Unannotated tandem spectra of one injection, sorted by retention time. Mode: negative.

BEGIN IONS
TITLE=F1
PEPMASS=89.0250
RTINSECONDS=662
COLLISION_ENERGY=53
89.0251 100
83.9742 3
71.0140 3
57.9287 2
53.8976 3
END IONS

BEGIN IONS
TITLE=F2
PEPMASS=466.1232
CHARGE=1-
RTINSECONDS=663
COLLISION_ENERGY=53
124.0086 33
79.9577 100
END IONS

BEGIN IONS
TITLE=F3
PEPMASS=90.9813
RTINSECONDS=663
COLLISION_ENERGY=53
72.4835 96
64.2718 93
50.7820 100
END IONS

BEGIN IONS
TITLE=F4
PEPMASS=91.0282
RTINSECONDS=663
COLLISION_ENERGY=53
89.5126 96
87.1244 100
77.8081 74
70.0265 89
53.7097 78
END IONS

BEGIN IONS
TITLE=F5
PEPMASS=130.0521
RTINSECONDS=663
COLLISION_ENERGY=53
130.0523 66
68.8919 15
61.9884 100
55.9324 15
END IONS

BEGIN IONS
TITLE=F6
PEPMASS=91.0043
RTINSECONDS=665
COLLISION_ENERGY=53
78.4834 100
67.4571 99
63.2652 85
59.5641 87
57.1857 88
END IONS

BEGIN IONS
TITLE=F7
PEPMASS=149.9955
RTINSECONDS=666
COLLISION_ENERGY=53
149.9957 100
106.0060 56
90.0927 61
73.3317 50
71.6939 55
71.4219 57
60.7309 46
53.5373 53
51.5894 49
END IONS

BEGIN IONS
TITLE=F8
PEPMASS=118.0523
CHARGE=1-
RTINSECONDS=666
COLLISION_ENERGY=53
118.0526 26
91.9937 6
91.9881 5
74.0249 100
72.0093 41
END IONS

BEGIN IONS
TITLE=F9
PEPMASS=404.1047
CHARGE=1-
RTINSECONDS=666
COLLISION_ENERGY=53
404.1068 2
61.9883 100
END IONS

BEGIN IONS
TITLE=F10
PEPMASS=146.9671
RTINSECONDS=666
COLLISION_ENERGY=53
107.0465 2
91.9917 5
87.7449 2
81.3911 2
72.4212 2
65.5877 2
62.6519 2
61.9884 100
55.3356 2
END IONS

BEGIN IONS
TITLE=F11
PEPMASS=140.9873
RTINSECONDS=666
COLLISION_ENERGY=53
130.0274 59
91.9907 100
76.9707 69
68.9958 87
67.0427 62
END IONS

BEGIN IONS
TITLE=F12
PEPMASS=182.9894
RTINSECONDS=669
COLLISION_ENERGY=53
112.9870 27
68.9958 100
END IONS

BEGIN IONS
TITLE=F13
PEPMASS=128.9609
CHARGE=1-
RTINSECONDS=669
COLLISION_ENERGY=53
112.1802 9
109.1083 9
97.8439 11
84.9437 100
83.0846 9
66.3029 10
60.3185 8
59.7621 7
END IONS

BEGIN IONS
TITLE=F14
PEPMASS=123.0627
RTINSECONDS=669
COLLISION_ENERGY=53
123.0630 38
94.9818 3
77.0287 100
76.9702 4
75.0131 51
56.9016 2
54.9553 2
END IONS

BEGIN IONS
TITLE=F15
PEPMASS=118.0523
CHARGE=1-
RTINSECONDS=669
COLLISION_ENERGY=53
75.0284 100
74.0250 88
73.0127 38
72.0092 41
END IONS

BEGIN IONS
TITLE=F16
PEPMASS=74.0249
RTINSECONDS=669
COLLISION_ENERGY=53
74.0250 100
63.6254 13
END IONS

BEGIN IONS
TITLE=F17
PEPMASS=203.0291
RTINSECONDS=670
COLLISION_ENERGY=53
118.0527 4
74.0250 5
61.9883 100
END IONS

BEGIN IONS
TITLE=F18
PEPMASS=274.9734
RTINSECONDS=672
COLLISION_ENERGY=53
118.0531 29
109.2035 24
104.6055 27
99.9269 66
98.8297 23
91.9928 100
90.3180 27
89.1575 23
80.4338 26
END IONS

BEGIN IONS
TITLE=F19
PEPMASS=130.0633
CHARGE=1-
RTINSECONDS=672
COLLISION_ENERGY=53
88.0411 100
61.9884 13
END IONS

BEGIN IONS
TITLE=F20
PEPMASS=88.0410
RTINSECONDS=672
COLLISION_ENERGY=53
88.0412 100
68.9482 4
62.3381 3
61.7118 3
56.7304 3
51.9450 4
END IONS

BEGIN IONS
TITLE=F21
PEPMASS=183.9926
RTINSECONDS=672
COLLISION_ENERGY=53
158.9357 9
113.9904 24
112.9870 13
92.1097 9
69.9991 68
68.9958 100
END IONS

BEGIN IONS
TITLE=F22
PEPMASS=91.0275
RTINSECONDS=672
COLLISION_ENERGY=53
82.5087 93
78.7451 89
67.6062 82
54.1458 87
51.1921 100
END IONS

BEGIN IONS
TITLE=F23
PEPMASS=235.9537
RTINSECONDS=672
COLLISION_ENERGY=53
206.8744 6
91.9932 8
91.9883 8
61.9884 100
END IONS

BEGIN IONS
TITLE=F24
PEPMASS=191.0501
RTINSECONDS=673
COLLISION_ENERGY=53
102.9501 71
91.9901 100
88.0530 60
87.9258 71
END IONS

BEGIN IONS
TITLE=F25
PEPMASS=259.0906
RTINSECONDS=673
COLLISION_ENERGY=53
192.0293 21
144.8264 19
116.0288 21
110.9833 22
108.1250 21
96.9610 100
91.9335 22
74.0253 48
END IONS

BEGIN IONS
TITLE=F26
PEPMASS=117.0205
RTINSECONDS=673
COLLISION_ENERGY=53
117.0209 37
101.9467 20
91.9900 21
73.0298 100
END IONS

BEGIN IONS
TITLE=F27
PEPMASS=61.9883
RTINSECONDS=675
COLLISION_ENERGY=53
61.9884 100
END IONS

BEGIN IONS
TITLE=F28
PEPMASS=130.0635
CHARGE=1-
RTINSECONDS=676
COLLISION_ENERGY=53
91.9917 6
89.0443 100
88.0410 63
87.0453 3
86.9407 4
END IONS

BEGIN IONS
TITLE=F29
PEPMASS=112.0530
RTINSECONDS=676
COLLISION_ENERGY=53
112.0532 100
91.9912 21
86.0000 9
73.0630 9
END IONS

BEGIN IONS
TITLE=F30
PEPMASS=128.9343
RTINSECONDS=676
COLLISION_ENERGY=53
88.0412 66
84.9439 100
83.2496 30
74.6380 28
74.5775 33
69.0528 28
53.7160 30
END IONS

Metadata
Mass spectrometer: Thermo Q Exactive Orbitrap
Study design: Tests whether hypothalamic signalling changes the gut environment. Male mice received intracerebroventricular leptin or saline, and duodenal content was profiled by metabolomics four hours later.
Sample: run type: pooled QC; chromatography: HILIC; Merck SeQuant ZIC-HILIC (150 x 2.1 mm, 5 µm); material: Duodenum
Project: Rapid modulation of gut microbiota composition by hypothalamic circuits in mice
